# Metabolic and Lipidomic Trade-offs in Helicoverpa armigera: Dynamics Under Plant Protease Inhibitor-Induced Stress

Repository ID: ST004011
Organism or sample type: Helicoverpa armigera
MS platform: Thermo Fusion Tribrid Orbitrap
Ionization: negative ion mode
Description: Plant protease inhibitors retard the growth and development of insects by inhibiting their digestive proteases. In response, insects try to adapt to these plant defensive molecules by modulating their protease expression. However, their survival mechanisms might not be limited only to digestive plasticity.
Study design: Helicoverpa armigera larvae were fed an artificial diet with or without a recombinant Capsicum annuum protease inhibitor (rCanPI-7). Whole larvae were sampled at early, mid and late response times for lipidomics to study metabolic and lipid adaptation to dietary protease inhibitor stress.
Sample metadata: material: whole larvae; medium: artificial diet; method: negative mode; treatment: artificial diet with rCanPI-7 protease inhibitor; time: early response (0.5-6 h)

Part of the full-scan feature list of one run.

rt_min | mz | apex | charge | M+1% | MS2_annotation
9.33 | 831.502 | 6.4e5 | 1 | 45 | PI 34:3, C43H77O13P [M-H]-
9.33 | 671.510 | 1.6e5 | 1 | 44 |
9.33 | 881.518 | 1.0e5 | 1 | 54 | PI 38:6, C47H79O13P [M-H]-
9.36 | 629.467 | 1.0e5 | 1 | 38 | C34H67N2O6P [M-H]-
9.39 | 857.518 | 9.8e5 | 1 | 49 | PI 36:4, C45H79O13P [M-H]-
9.39 | 697.526 | 4.3e5 | 1 | 44 |
9.39 | 687.497 | 1.3e5 | 1 | 59 |
9.42 | 844.570 | 1.6e5 | 1 | 50 |
9.42 | 925.504 | 1.2e5 | 1 | 54 |
9.48 | 575.468 | 2.6e6 | 1 | 39 | C36H63O5-
9.48 | 717.518 | 4.2e5 | 1 | 43 | C38H74N2O8P-
9.48 | 643.455 | 2.1e5 | 1 | 39 | C37H64NaO7-
9.48 | 711.443 | 1.0e5 | 1 | 42 |
9.51 | 597.379 | 4.1e5 | 1 | 36 | C36H53O7-
9.51 | 684.461 | 1.4e5 | 1 | 40 | PE 32:3, C37H68NO8P [M-H]-
9.54 | 740.523 | 1.0e5 | 1 | 49 | C41H76NO8P [M-H]-
9.57 | 743.486 | 4.2e5 | 1 | 44 | PG 34:3, C40H73O10P [M-H]-
9.60 | 769.502 | 3.8e5 | 1 | 44 | PG 36:4, C42H75O10P [M-H]-
9.60 | 782.497 | 2.6e5 | 1 | 45 | PS 36:4, C42H74NO10P [M-H]-
9.60 | 772.513 | 1.3e5 | 1 | 39 |
9.63 | 355.321 | 4.5e5 | 1 | 24 |
9.63 | 549.452 | 2.2e5 | 1 | 36 | C34H61O5-
9.66 | 661.516 | 9.3e5 | 1 | 44 |
9.66 | 729.503 | 1.4e5 | 1 | 46 |
9.70 | 687.531 | 1.8e6 | 1 | 44 |
9.70 | 755.519 | 2.6e5 | - | - |
9.70 | 710.476 | 2.4e5 | 1 | 39 |
9.70 | 595.494 | 1.9e5 | 1 | 37 | C36H67O6-
9.70 | 760.492 | 1.8e5 | 1 | 48 | PE 38:7, C43H72NO8P [M-H]-
9.70 | 823.506 | 1.4e5 | 1 | 60 |
9.73 | 583.367 | 1.5e6 | 1 | 37 | C32H55O7S-
9.76 | 798.529 | 4.3e5 | 1 | 49 |
9.76 | 848.544 | 2.3e5 | 1 | 55 | PC 38:7, C46H78NO8P [M+HCOO]-
9.79 | 804.479 | 1.0e6 | 1 | 43 | C42H72NNaO10P-
9.79 | 631.482 | 7.9e5 | 1 | 39 | C34H68N2O6P-
9.79 | 872.466 | 4.3e5 | 1 | 49 |
9.79 | 940.454 | 2.3e5 | 1 | 48 |
9.79 | 1008.441 | 1.1e5 | 1 | 63 |
9.82 | 736.493 | 8.5e6 | 1 | 45 |
9.91 | 824.545 | 9.0e6 | 1 | 49 | PC 36:5, C44H78NO8P [M+HCOO]-
9.91 | 573.452 | 1.6e6 | 1 | 37 | C36H61O5-
9.91 | 833.517 | 1.4e6 | 1 | 46 |
9.91 | 901.506 | 1.3e5 | - | - | C44H79NaO15P-
9.91 | 637.516 | 1.1e5 | - | - | C37H69N2O6-
9.99 | 719.534 | 1.6e6 | 1 | 43 |
9.99 | 892.532 | 9.4e5 | 1 | 52 | C46H80NNaO12P-
9.99 | 814.516 | 1.2e5 | 1 | 56 |
10.02 | 960.519 | 3.0e5 | 1 | 48 |
10.02 | 787.522 | 1.8e5 | 1 | 42 | C39H77N2NaO10P-
10.02 | 1028.506 | 1.5e5 | 1 | 52 |
10.05 | 673.492 | 2.1e5 | 1 | 37 |
10.08 | 883.534 | 3.0e5 | 1 | 54 | PI 38:5, C47H81O13P [M-H]-
10.08 | 619.457 | 1.8e5 | 1 | 38 |
10.08 | 698.477 | 1.6e5 | 1 | 37 | PE 33:3, C38H70NO8P [M-H]-
10.11 | 745.503 | 1.7e6 | 1 | 45 |
10.11 | 551.468 | 1.4e6 | 1 | 37 | C34H63O5-
10.11 | 686.477 | 3.9e5 | 1 | 40 |
10.11 | 663.532 | 2.5e5 | 1 | 38 | C39H71N2O6-
10.11 | 813.490 | 1.8e5 | 1 | 46 | C41H75NaO12P-
10.11 | 731.535 | 1.3e5 | 1 | 44 | SM 33:2;O2, C38H75N2O6P [M+HCOO]-
10.14 | 761.545 | 5.2e5 | 1 | 44 | C39H77N2O7P [M+HCOO]-
10.14 | 821.542 | 1.7e5 | 1 | 48 |
10.14 | 758.498 | 1.3e5 | 1 | 44 | C40H73NO10P-
10.17 | 577.484 | 4.8e6 | 1 | 39 | C36H65O5-
10.17 | 859.534 | 2.3e6 | 1 | 50 |
10.17 | 645.471 | 3.2e5 | 1 | 40 | C37H66NaO7-
10.17 | 689.548 | 2.6e5 | 1 | 45 |
10.17 | 369.337 | 2.4e5 | 1 | 28 | C23H45O3-
10.17 | 927.521 | 2.4e5 | 1 | 46 | C46H81NaO15P-
10.17 | 812.545 | 2.1e5 | 1 | 46 |
10.17 | 713.459 | 1.0e5 | 1 | 43 |
10.17 | 613.461 | 1.0e5 | - | - |
10.20 | 771.518 | 2.8e5 | 1 | 51 |
10.20 | 748.513 | 9.9e4 | 1 | 33 |
10.23 | 784.513 | 5.5e5 | 1 | 48 | PS 36:3, C42H76NO10P [M-H]-
10.23 | 758.542 | 2.8e5 | 1 | 50 | C41H76NO11-
10.23 | 786.530 | 1.9e5 | 1 | 40 | PC 33:3, C41H76NO8P [M+HCOO]-
10.26 | 774.529 | 1.6e6 | 1 | 46 | PC 32:2, C40H76NO8P [M+HCOO]-
10.26 | 565.390 | 3.8e5 | 1 | 38 |
10.26 | 842.517 | 2.1e5 | 1 | 43 | C42H78NNaO12P-
10.29 | 645.498 | 2.9e5 | 1 | 38 |
10.29 | 847.534 | 2.4e5 | 1 | 49 | PI 35:2, C44H81O13P [M-H]-
10.29 | 721.551 | 1.2e5 | 1 | 40 | SM 32:0;O2, C37H77N2O6P [M+HCOO]-
10.32 | 868.533 | 1.5e5 | 1 | 53 |
10.38 | 712.494 | 1.1e7 | 1 | 42 | PE 34:3, C39H72NO8P [M-H]-
10.38 | 806.496 | 1.8e6 | 1 | 46 |
10.38 | 657.498 | 6.7e5 | 1 | 39 |
10.38 | 780.480 | 6.1e5 | 1 | 43 | C40H72NNaO10P-
10.38 | 738.485 | 5.4e5 | - | - |
10.38 | 738.475 | 2.6e5 | 1 | 41 |
10.38 | 874.483 | 2.1e5 | 1 | 52 |
10.38 | 762.508 | 1.7e5 | 1 | 47 | PE 38:6, C43H74NO8P [M-H]-
10.41 | 738.511 | 2.9e7 | 1 | 45 |
10.47 | 733.554 | 3.1e5 | 1 | 41 |
10.47 | 826.511 | 2.8e5 | 1 | 80 |
10.47 | 738.467 | 1.5e5 | - | - |
10.47 | 675.510 | 1.3e5 | 1 | 44 |
10.50 | 835.532 | 2.5e5 | 1 | 47 | PI 34:1, C43H81O13P [M-H]-
10.50 | 611.400 | 2.0e5 | 1 | 33 |
10.53 | 826.566 | 5.4e7 | 1 | 48 |
10.53 | 800.547 | 3.0e6 | 1 | 49 | PC 34:3, C42H78NO8P [M+HCOO]-
10.53 | 549.454 | 6.8e5 | 1 | 41 | C34H61O5-
10.53 | 700.494 | 3.0e5 | 1 | 40 | PE 33:2, C38H72NO8P [M-H]-
10.53 | 816.536 | 3.0e5 | - | - |
10.53 | 763.562 | 3.0e5 | 1 | 45 |
10.53 | 595.459 | 1.4e5 | 1 | 41 |
10.56 | 745.550 | 1.8e6 | 1 | 45 | SM 34:2;O2, C39H77N2O6P [M+HCOO]-
10.56 | 826.547 | 1.2e6 | 1 | 31 |
10.56 | 575.469 | 1.1e6 | 1 | 40 | C36H63O5-
10.56 | 621.475 | 1.7e5 | 1 | 45 |
10.67 | 861.550 | 3.4e6 | 1 | 49 | PI 36:2, C45H83O13P [M-H]-
10.67 | 894.549 | 2.0e6 | 1 | 49 |
10.67 | 383.354 | 5.1e5 | 1 | 25 | C24H47O3-
10.67 | 553.485 | 2.5e5 | 1 | 34 | C34H65O5-
10.70 | 788.546 | 7.8e5 | 1 | 44 |
10.70 | 747.519 | 4.0e5 | 1 | 41 | PG 34:1, C40H77O10P [M-H]-
10.70 | 962.536 | 2.5e5 | 1 | 52 |
10.70 | 823.563 | 1.7e5 | 1 | 32 |
10.70 | 929.538 | 1.7e5 | 1 | 57 | C46H83NaO15P-
10.70 | 817.540 | 1.4e5 | - | - |
10.70 | 775.563 | 1.2e5 | 1 | 38 |
10.73 | 727.502 | 1.4e5 | 1 | 51 |
10.76 | 659.514 | 4.7e6 | 1 | 40 |
10.76 | 554.479 | 1.4e6 | 1 | 35 | C33H64NO5-
10.76 | 688.493 | 2.4e5 | 1 | 42 |
10.79 | 596.490 | 1.2e6 | 1 | 38 |
10.79 | 579.501 | 7.7e5 | 1 | 39 | C36H67O5-
10.79 | 726.509 | 4.5e5 | 1 | 27 | PE 35:3, C40H74NO8P [M-H]-
10.79 | 744.564 | 1.9e5 | - | - | C41H78NO10-
10.79 | 584.490 | 1.1e5 | 1 | 32 | C34H66NO6-
10.79 | 671.514 | 1.0e5 | 1 | 42 |
10.79 | 689.525 | 9.9e4 | 1 | 45 |
10.79 | 852.577 | 9.8e4 | 1 | 57 |
10.82 | 814.562 | 4.8e5 | - | - | PC 35:3, C43H80NO8P [M+HCOO]-
10.82 | 544.451 | 1.8e5 | 1 | 32 |
10.82 | 586.461 | 1.5e5 | 1 | 43 |
10.85 | 722.514 | 4.0e5 | 1 | 43 |
10.85 | 773.536 | 2.8e5 | - | - | PG 36:2, C42H79O10P [M-H]-
10.91 | 850.485 | 2.0e5 | 1 | 44 |
10.94 | 714.512 | 3.4e7 | 1 | 42 | C39H74NO8P [M-H]-
10.94 | 585.330 | 2.4e6 | 1 | 47 |
10.94 | 782.497 | 1.9e6 | 1 | 44 |
10.94 | 631.336 | 1.1e6 | 1 | 46 |
10.94 | 786.531 | 9.7e5 | 1 | 44 | PS 36:2, C42H78NO10P [M-H]-
10.94 | 701.526 | 1.8e5 | 1 | 48 |
10.94 | 715.473 | 1.2e5 | - | - |
11.00 | 740.529 | 3.8e7 | 1 | 44 | PE 36:3, C41H76NO8P [M-H]-
11.00 | 747.565 | 5.7e6 | 1 | 43 |
11.00 | 808.512 | 1.7e6 | 1 | 48 |
11.00 | 738.517 | 6.4e5 | - | - |
11.00 | 786.575 | 4.1e5 | 1 | 48 |
11.00 | 556.496 | 2.4e5 | 1 | 35 | C33H66NO5-
11.00 | 777.579 | 1.6e5 | 1 | 46 |
11.00 | 876.501 | 1.5e5 | 1 | 48 |
11.00 | 816.561 | 1.2e5 | 1 | 32 |
11.00 | 741.487 | 1.1e5 | 1 | 23 |
11.03 | 776.547 | 8.3e5 | 1 | 45 |
11.03 | 740.492 | 2.4e5 | 1 | 50 |
11.03 | 661.532 | 2.1e5 | 1 | 44 |
11.03 | 741.509 | 1.8e5 | - | - |
11.06 | 789.579 | 7.9e5 | 1 | 45 |
11.06 | 802.533 | 3.9e5 | 1 | 31 |
11.06 | 759.568 | 2.0e5 | 1 | 41 | SM 35:2;O2, C40H79N2O6P [M+HCOO]-
11.06 | 764.526 | 1.8e5 | 1 | 48 | PE 38:5, C43H76NO8P [M-H]-
11.09 | 802.566 | 3.1e7 | 1 | 46 |
11.09 | 870.550 | 1.2e6 | 1 | 49 |
11.09 | 792.536 | 2.0e5 | 1 | 39 |
11.09 | 837.550 | 1.1e5 | 1 | 36 | PI 34:0, C43H83O13P [M-H]-
11.09 | 557.459 | 9.8e4 | 1 | 40 |
11.12 | 673.531 | 2.3e5 | 1 | 40 |
11.15 | 863.567 | 6.0e5 | 1 | 48 | PI 36:1, C45H85O13P [M-H]-
11.15 | 828.547 | 4.7e5 | 1 | 33 |
11.15 | 766.541 | 2.9e5 | 1 | 47 |
11.15 | 829.531 | 1.3e5 | - | - |
11.15 | 610.507 | 1.2e5 | 1 | 35 | C36H68NO6-
11.18 | 580.496 | 9.2e5 | 1 | 37 |
11.18 | 598.507 | 3.7e5 | 1 | 39 | C35H68NO6-
11.18 | 828.536 | 2.8e5 | 1 | 55 |
11.18 | 568.496 | 2.6e5 | 1 | 37 | C34H66NO5-
11.21 | 685.531 | 4.0e5 | 1 | 40 |
11.21 | 825.580 | 1.0e5 | - | - |
11.23 | 703.542 | 2.3e5 | 1 | 48 |
11.26 | 828.581 | 3.5e7 | 1 | 48 |
11.26 | 896.565 | 1.9e6 | 1 | 51 |
11.26 | 818.552 | 2.6e5 | 1 | 50 |
11.26 | 802.609 | 1.2e5 | - | - |
11.29 | 728.526 | 1.5e6 | 1 | 44 | PE 35:2, C40H76NO8P [M-H]-
11.32 | 828.561 | 6.0e5 | - | - |
11.32 | 698.516 | 2.0e5 | 1 | 44 | C39H74NO7P [M-H]-
11.32 | 788.593 | 1.9e5 | 1 | 33 |
11.35 | 754.540 | 1.4e5 | 1 | 46 | PE 37:3, C42H78NO8P [M-H]-
11.35 | 726.538 | 1.3e5 | - | - |
11.38 | 854.593 | 5.0e5 | 1 | 52 | PC 38:4, C46H84NO8P [M+HCOO]-
11.38 | 964.553 | 1.7e5 | 1 | 57 |
11.38 | 570.512 | 1.1e5 | 1 | 35 |
11.38 | 938.537 | 9.9e4 | 1 | 49 |
11.41 | 790.564 | 3.4e5 | 1 | 46 |
11.41 | 748.530 | 1.9e5 | 1 | 51 |
11.44 | 716.526 | 8.7e6 | 1 | 41 |
11.44 | 784.513 | 6.3e5 | 1 | 44 |
11.44 | 600.522 | 2.3e5 | 1 | 40 | C35H70NO6-
11.47 | 791.594 | 1.1e6 | 1 | 47 |
11.47 | 761.583 | 6.0e5 | 1 | 46 |
11.47 | 1183.722 | 2.2e5 | 1 | 76 |
11.50 | 582.512 | 5.2e6 | 1 | 36 | C35H68NO5-
11.50 | 724.530 | 3.9e6 | 1 | 44 | C41H75NO7P-
11.50 | 687.546 | 3.1e6 | 1 | 44 |
11.50 | 612.522 | 2.3e5 | 1 | 38 | C36H70NO6-
11.50 | 792.517 | 2.1e5 | 1 | 50 |
11.50 | 827.567 | 1.8e5 | - | - |
11.50 | 783.559 | 1.7e5 | 1 | 61 |
11.50 | 788.547 | 1.6e5 | 1 | 44 |
11.50 | 859.581 | 1.0e5 | 1 | 40 |
11.53 | 773.583 | 4.3e6 | 1 | 46 |
11.53 | 624.522 | 1.1e6 | 1 | 41 | C37H70NO6-
11.53 | 750.544 | 6.6e5 | 1 | 44 | C43H77NO7P-
11.53 | 772.597 | 3.3e5 | - | - | C43H82NO10-
11.53 | 841.569 | 3.0e5 | 1 | 43 | C43H83N2NaO10P-
11.53 | 594.511 | 1.6e5 | 1 | 37 |
11.53 | 755.530 | 1.2e5 | 1 | 48 |
11.53 | 790.605 | 1.2e5 | - | - |
11.56 | 803.591 | 2.4e5 | 1 | 49 |
11.62 | 742.543 | 3.5e7 | 1 | 44 |
11.62 | 743.502 | 1.4e5 | 1 | 35 |
11.65 | 726.546 | 3.2e6 | - | - |
11.65 | 810.528 | 2.3e6 | 1 | 47 |
11.65 | 816.577 | 1.7e6 | 1 | 49 | PC 35:2, C43H82NO8P [M+HCOO]-
11.65 | 768.556 | 1.4e6 | 1 | 50 | PE 38:3, C43H80NO8P [M-H]-
11.65 | 572.483 | 4.6e5 | 1 | 35 |
11.65 | 728.553 | 3.3e5 | 1 | 32 |
11.65 | 599.501 | 1.6e5 | 1 | 38 |
11.65 | 712.530 | 1.4e5 | 1 | 39 | C40H76NO7P [M-H]-
11.68 | 814.606 | 3.8e5 | 1 | 47 |
11.68 | 559.474 | 2.8e5 | 1 | 41 | C36H63O4-
11.68 | 878.516 | 2.6e5 | 1 | 49 |
11.68 | 794.533 | 2.0e5 | 1 | 45 | C42H78NNaO9P-
11.68 | 614.493 | 1.9e5 | 1 | 38 |
11.71 | 574.498 | 2.2e5 | 1 | 44 |
11.71 | 667.463 | 1.9e5 | 1 | 44 |
11.71 | 884.565 | 1.3e5 | 1 | 46 | C45H84NNaO12P-
11.71 | 842.593 | 1.2e5 | 1 | 53 |
11.74 | 584.527 | 8.7e5 | 1 | 39 |
11.74 | 793.610 | 2.7e5 | 1 | 44 |
11.74 | 689.563 | 2.4e5 | 1 | 48 |
11.74 | 614.538 | 1.2e5 | 1 | 40 | C36H72NO6-
11.77 | 730.542 | 4.7e5 | 1 | 42 | PE 35:1, C40H78NO8P [M-H]-
11.77 | 778.560 | 4.6e5 | 1 | 45 |
11.77 | 581.527 | 2.1e5 | 1 | 30 |
11.77 | 940.553 | 1.5e5 | 1 | 52 |
11.80 | 804.579 | 1.4e7 | 1 | 48 |
11.80 | 872.565 | 1.0e6 | 1 | 47 |
11.83 | 1185.737 | 5.4e5 | 1 | 72 |
11.83 | 701.562 | 1.5e5 | 1 | 47 |
11.83 | 794.551 | 1.1e5 | 1 | 45 |
11.83 | 738.548 | 1.0e5 | 1 | 47 |
11.86 | 626.538 | 1.2e6 | 1 | 42 | C37H72NO6-
11.86 | 596.528 | 4.2e5 | 1 | 37 | C36H70NO5-
11.86 | 638.538 | 2.9e5 | 1 | 40 | C38H72NO6-
11.86 | 700.531 | 1.5e5 | 1 | 42 |
11.89 | 775.601 | 1.3e7 | 1 | 47 | C42H84N2O8P-
11.89 | 608.528 | 1.8e6 | 1 | 40 | C37H70NO5-
11.89 | 843.585 | 9.3e5 | 1 | 49 | C43H85N2NaO10P-
11.89 | 817.609 | 7.7e5 | 1 | 49 |
11.89 | 806.607 | 1.6e5 | 1 | 31 |
11.89 | 765.571 | 1.3e5 | 1 | 44 |
11.89 | 911.574 | 1.0e5 | 1 | 50 |
11.92 | 726.548 | 1.1e7 | 1 | 45 |
11.92 | 794.533 | 6.3e5 | 1 | 47 | C42H78NNaO9P-
11.92 | 756.557 | 4.6e5 | 1 | 48 | PE 37:2, C42H80NO8P [M-H]-
11.92 | 787.598 | 1.9e5 | 1 | 48 | SM 37:2;O2, C42H83N2O6P [M+HCOO]-
11.92 | 816.623 | 1.5e5 | - | - |
11.95 | 900.587 | 2.2e5 | - | - |
11.95 | 805.605 | 1.9e5 | - | - |
11.95 | 858.615 | 1.2e5 | 1 | 23 |
12.01 | 830.577 | 4.4e5 | - | - |
12.01 | 830.551 | 1.6e5 | 1 | 42 |
12.04 | 727.413 | 1.2e5 | 1 | 65 |
12.07 | 820.566 | 1.8e5 | 1 | 49 |
12.07 | 773.419 | 1.5e5 | 1 | 56 |
12.07 | 301.166 | 1.3e5 | 1 | 20 |
12.07 | 561.490 | 1.1e5 | 1 | 33 | C36H65O4-
12.10 | 830.595 | 2.0e7 | 1 | 48 | PC 36:2, C44H84NO8P [M+HCOO]-
12.10 | 744.556 | 5.4e6 | 1 | 44 |
12.10 | 728.560 | 4.8e6 | 1 | 41 | PE O-36:2, C41H80NO7P [M-H]-
12.10 | 898.580 | 1.5e6 | 1 | 50 | C46H86NNaO12P-
12.10 | 628.553 | 1.0e6 | 1 | 41 | C37H74NO6-
12.10 | 856.608 | 8.2e5 | 1 | 55 | PC 38:3, C46H86NO8P [M+HCOO]-
12.10 | 812.544 | 3.9e5 | 1 | 45 |
12.10 | 598.543 | 2.4e5 | 1 | 37 |
12.10 | 423.421 | 1.5e5 | 1 | 24 |
12.16 | 610.544 | 1.0e7 | 1 | 41 | C37H72NO5-
12.16 | 752.561 | 1.3e6 | 1 | 49 |
12.16 | 652.553 | 1.0e6 | 1 | 45 | C39H74NO6-
12.16 | 640.553 | 5.8e5 | 1 | 42 | C38H74NO6-
12.16 | 613.550 | 1.3e5 | - | - |
12.16 | 818.639 | 1.3e5 | - | - |
12.19 | 715.578 | 2.4e5 | 1 | 44 |
12.19 | 622.542 | 1.4e5 | 1 | 47 | C38H72NO5-
12.22 | 770.572 | 1.4e6 | 1 | 48 | PE 38:2, C43H82NO8P [M-H]-
12.22 | 777.613 | 8.9e5 | 1 | 40 | SM 36:0;O2, C41H85N2O6P [M+HCOO]-
12.22 | 838.557 | 1.3e5 | 1 | 47 |
12.22 | 796.587 | 9.9e4 | 1 | 50 | C45H84NO8P [M-H]-
12.25 | 600.514 | 2.9e5 | 1 | 39 |
12.25 | 842.636 | 1.8e5 | 1 | 53 | C47H88NO11-
12.28 | 740.562 | 6.1e5 | 1 | 48 |
12.28 | 966.568 | 2.3e5 | 1 | 54 |
12.28 | 1187.746 | 1.6e5 | 1 | 43 |
12.31 | 819.625 | 1.1e6 | 1 | 49 |
12.31 | 818.594 | 7.9e5 | 1 | 49 |
12.34 | 612.556 | 2.3e6 | 1 | 35 |
12.34 | 887.612 | 1.5e5 | 1 | 47 |
12.37 | 642.569 | 4.0e5 | 1 | 44 | C38H76NO6-
12.37 | 742.577 | 3.0e5 | 1 | 45 |
12.37 | 758.571 | 2.4e5 | 1 | 42 |
12.40 | 789.614 | 9.7e5 | 1 | 49 | SM 37:1;O2, C42H85N2O6P [M+HCOO]-
12.40 | 609.559 | 3.4e5 | - | - |
12.40 | 796.548 | 3.3e5 | 1 | 47 |
12.40 | 831.620 | 2.9e5 | 1 | 51 |
12.40 | 698.595 | 2.3e5 | 1 | 46 | C41H80NO7-
12.40 | 644.540 | 1.5e5 | 1 | 41 |
12.40 | 864.535 | 1.1e5 | 1 | 41 |
12.43 | 666.568 | 5.6e5 | 1 | 43 | C40H76NO6-
12.46 | 654.568 | 1.8e6 | 1 | 43 | C39H76NO6-
12.46 | 624.558 | 1.0e6 | 1 | 42 | C38H74NO5-
12.46 | 801.613 | 9.2e5 | 1 | 50 | C43H85N2O6P [M+HCOO]-
12.46 | 636.558 | 8.2e5 | 1 | 45 | C39H74NO5-
12.46 | 869.601 | 1.4e5 | 1 | 53 | C45H87N2NaO10P-
12.49 | 730.575 | 1.1e6 | 1 | 44 |
12.49 | 798.564 | 1.4e5 | - | - |
12.55 | 754.577 | 7.2e6 | 1 | 47 | C43H81NO7P-
12.55 | 822.564 | 1.1e6 | 1 | 49 |
12.55 | 844.607 | 4.5e5 | 1 | 50 | PC 37:2, C45H86NO8P [M+HCOO]-
12.55 | 958.538 | 1.2e5 | 1 | 44 |
12.58 | 890.551 | 3.0e5 | 1 | 52 |
12.58 | 821.640 | 2.9e5 | 1 | 48 |
12.60 | 656.584 | 1.1e6 | 1 | 43 | C39H78NO6-
12.60 | 626.574 | 3.6e5 | 1 | 44 | C38H76NO5-
12.60 | 773.590 | 2.2e5 | - | - |
12.60 | 791.630 | 1.5e5 | 1 | 50 | SM 37:0;O2, C42H87N2O6P [M+HCOO]-
12.66 | 957.740 | 1.2e5 | 1 | 60 |
12.69 | 756.591 | 4.6e6 | 1 | 43 | C43H83NO7P-
12.69 | 680.584 | 7.6e5 | 1 | 44 | C41H78NO6-
12.69 | 824.579 | 6.4e5 | 1 | 47 |
12.69 | 668.584 | 5.9e5 | 1 | 44 | C40H78NO6-
12.69 | 772.587 | 4.7e5 | - | - |
12.69 | 833.635 | 2.5e5 | 1 | 55 |
12.69 | 892.566 | 1.7e5 | 1 | 47 |
12.69 | 712.610 | 1.3e5 | 1 | 45 |
12.75 | 832.608 | 5.9e6 | 1 | 49 |
12.75 | 638.573 | 2.2e6 | 1 | 41 |
12.75 | 806.592 | 4.4e5 | 1 | 48 |
12.75 | 798.603 | 1.7e5 | 1 | 48 | PE 40:2, C45H86NO8P [M-H]-
12.75 | 628.544 | 1.3e5 | 1 | 46 |
12.78 | 900.595 | 1.0e6 | 1 | 52 |
12.78 | 845.638 | 4.1e5 | 1 | 48 |
12.78 | 816.613 | 2.5e5 | 1 | 50 | C45H87NO9P-
12.81 | 968.582 | 3.0e5 | 1 | 53 |
12.81 | 1036.570 | 1.2e5 | 1 | 48 |
12.84 | 803.629 | 2.4e6 | 1 | 48 | SM 38:1;O2, C43H87N2O6P [M+HCOO]-
12.87 | 670.600 | 4.1e5 | 1 | 46 | C40H80NO6-
12.87 | 871.616 | 4.1e5 | 1 | 49 | C45H89N2NaO10P-
12.87 | 939.603 | 1.5e5 | 1 | 51 |
12.87 | 884.639 | 1.3e5 | 1 | 62 | PC 40:3, C48H90NO8P [M+HCOO]-
12.90 | 640.589 | 1.1e6 | 1 | 43 | C39H78NO5-
12.90 | 682.599 | 8.6e5 | 1 | 46 | C41H80NO6-
12.90 | 726.626 | 5.2e5 | 1 | 44 | C43H84NO7-
12.90 | 749.588 | 4.0e5 | 1 | 70 |
12.93 | 637.589 | 1.1e5 | 1 | 40 |
12.96 | 652.589 | 2.5e5 | 1 | 46 |
12.96 | 664.589 | 1.9e5 | 1 | 45 | C41H78NO5-
12.99 | 858.623 | 1.2e6 | 1 | 55 | PC 38:2, C46H88NO8P [M+HCOO]-
12.99 | 959.755 | 2.3e5 | 1 | 61 |
12.99 | 933.740 | 1.2e5 | 1 | 57 |
13.02 | 758.607 | 5.1e5 | 1 | 47 |
13.02 | 926.610 | 2.2e5 | 1 | 54 | C48H90NNaO12P-
13.05 | 782.607 | 2.3e5 | 1 | 48 |
13.05 | 826.594 | 1.0e5 | 1 | 49 |
13.11 | 684.615 | 5.8e5 | 1 | 44 | C41H82NO6-
13.11 | 654.604 | 2.0e5 | 1 | 43 |
13.11 | 495.478 | 1.2e5 | 1 | 39 |
13.11 | 728.642 | 1.1e5 | 1 | 46 | C43H86NO7-
13.14 | 805.640 | 3.4e5 | 1 | 49 | SM 38:0;O2, C43H89N2O6P [M+HCOO]-
13.14 | 674.586 | 1.1e5 | 1 | 43 |
13.17 | 666.604 | 3.9e5 | 1 | 46 | C41H80NO5-
13.17 | 847.654 | 3.2e5 | 1 | 51 |
13.23 | 846.622 | 1.3e5 | 1 | 51 |
13.26 | 817.644 | 1.9e5 | 1 | 49 | SM 39:1;O2, C44H89N2O6P [M+HCOO]-
13.29 | 961.770 | 1.2e5 | 1 | 57 |
13.29 | 935.755 | 9.7e4 | 1 | 61 |
13.32 | 668.620 | 3.3e5 | 1 | 45 | C41H82NO5-
13.32 | 710.630 | 1.2e5 | - | - | C43H84NO6-
13.35 | 829.644 | 1.8e5 | 1 | 47 | SM 40:2;O2, C45H89N2O6P [M+HCOO]-
13.38 | 293.176 | 4.9e5 | - | - | C17H25O4-
13.47 | 520.910 | 4.0e5 | 1 | 9 |
13.47 | 588.897 | 3.1e5 | 1 | 10 |
13.56 | 656.885 | 1.6e5 | - | - |
13.62 | 387.114 | 1.0e5 | - | - |
13.65 | 578.868 | 1.5e5 | 1 | 10 |
13.65 | 646.856 | 1.0e5 | 1 | 11 |
13.65 | 724.872 | 1.0e5 | 1 | 13 |
